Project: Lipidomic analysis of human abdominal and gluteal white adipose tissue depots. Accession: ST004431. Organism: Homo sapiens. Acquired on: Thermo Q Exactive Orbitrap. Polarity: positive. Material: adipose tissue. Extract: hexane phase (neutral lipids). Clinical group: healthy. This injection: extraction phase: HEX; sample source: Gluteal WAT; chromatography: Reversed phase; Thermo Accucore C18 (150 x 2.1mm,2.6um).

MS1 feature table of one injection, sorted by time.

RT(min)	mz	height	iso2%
12.10	446.349	7.9e4	-
12.14	372.137	1.0e5	-
12.14	454.294	9.6e4	-
12.14	315.254	8.1e4	-
12.19	406.281	6.7e5	-
12.19	601.522	6.5e5	-
12.19	685.520	5.9e5	-
12.19	680.563	4.1e5	-
12.19	700.575	1.8e5	-
12.19	416.374	1.6e5	-
12.19	340.293	1.5e5	-
12.19	862.787	1.2e5	-
12.19	288.254	1.1e5	-
12.19	728.605	9.3e4	-
12.19	836.771	9.0e4	-
12.19	375.322	8.9e4	-
12.23	664.588	9.5e5	-
12.23	521.382	3.3e5	-
12.23	619.531	2.9e5	-
12.23	684.579	1.8e5	-
12.23	469.330	1.6e5	-
12.23	689.533	1.3e5	-
12.23	615.958	1.2e5	-
12.23	280.236	1.0e5	-
12.23	668.547	8.7e4	-
12.23	340.394	8.2e4	-
12.23	776.641	7.4e4	-
12.28	337.274	7.7e5	-
12.28	575.504	7.4e5	-
12.28	654.546	3.2e5	-
12.28	564.500	3.1e5	-
12.28	593.514	2.7e5	-
12.28	314.278	1.8e5	-
12.28	493.351	1.7e5	-
12.28	569.456	1.4e5	-
12.28	505.354	8.1e4	-
12.28	255.196	7.5e4	-
12.28	359.205	6.7e4	-
12.32	600.521	9.2e5	-
12.32	626.537	9.1e5	-
12.32	659.506	6.6e5	-
12.32	605.477	4.9e5	-
12.32	631.493	4.4e5	-
12.32	683.484	4.1e5	-
12.32	574.542	1.7e5	-
12.32	700.474	1.6e5	-
12.32	647.465	1.3e5	-
12.32	621.450	1.3e5	-
12.32	571.461	9.5e4	-
12.32	414.184	9.5e4	-
12.32	751.629	9.3e4	-
12.36	658.511	3.0e5	-
12.36	671.487	2.8e5	-
12.36	666.532	2.1e5	-
12.36	285.207	1.1e5	-
12.36	552.198	8.5e4	-
12.36	492.885	7.2e4	-
12.36	532.386	7.1e4	-
12.41	550.557	4.4e5	-
12.41	934.809	2.7e5	-
12.41	939.763	2.4e5	-
12.41	699.598	8.7e4	-
12.41	308.280	8.4e4	-
12.41	281.212	7.2e4	-
12.45	652.552	5.5e5	-
12.45	657.509	3.0e5	-
12.45	577.482	2.1e5	-
12.45	641.839	1.2e5	-
12.45	920.756	8.9e4	-
12.45	317.116	8.7e4	-
12.50	545.510	5.8e5	-
12.50	662.574	4.8e5	-
12.50	667.530	2.6e5	-
12.50	908.792	1.8e5	-
12.50	261.112	9.4e4	-
12.50	838.749	9.1e4	-
12.50	703.545	8.6e4	-
12.59	551.552	1.7e5	-
12.59	424.203	7.0e4	-
12.63	558.402	1.1e5	-
12.67	764.641	7.4e5	-
12.67	624.558	6.0e5	-
12.67	769.597	5.6e5	-
12.67	597.487	4.7e5	-
12.67	629.513	4.6e5	-
12.67	529.463	4.4e5	-
12.67	678.568	4.1e5	-
12.67	785.570	1.3e5	-
12.67	417.346	9.5e4	-
12.67	328.358	7.9e4	-
12.72	922.292	4.8e5	69
12.72	743.581	4.2e5	-
12.72	683.524	3.2e5	-
12.72	568.429	2.6e5	-
12.76	603.497	6.5e5	-
12.76	738.625	5.9e5	-
12.76	598.542	4.7e5	-
12.76	609.594	1.1e5	-
12.76	429.374	8.2e4	-
12.76	375.322	7.3e4	-
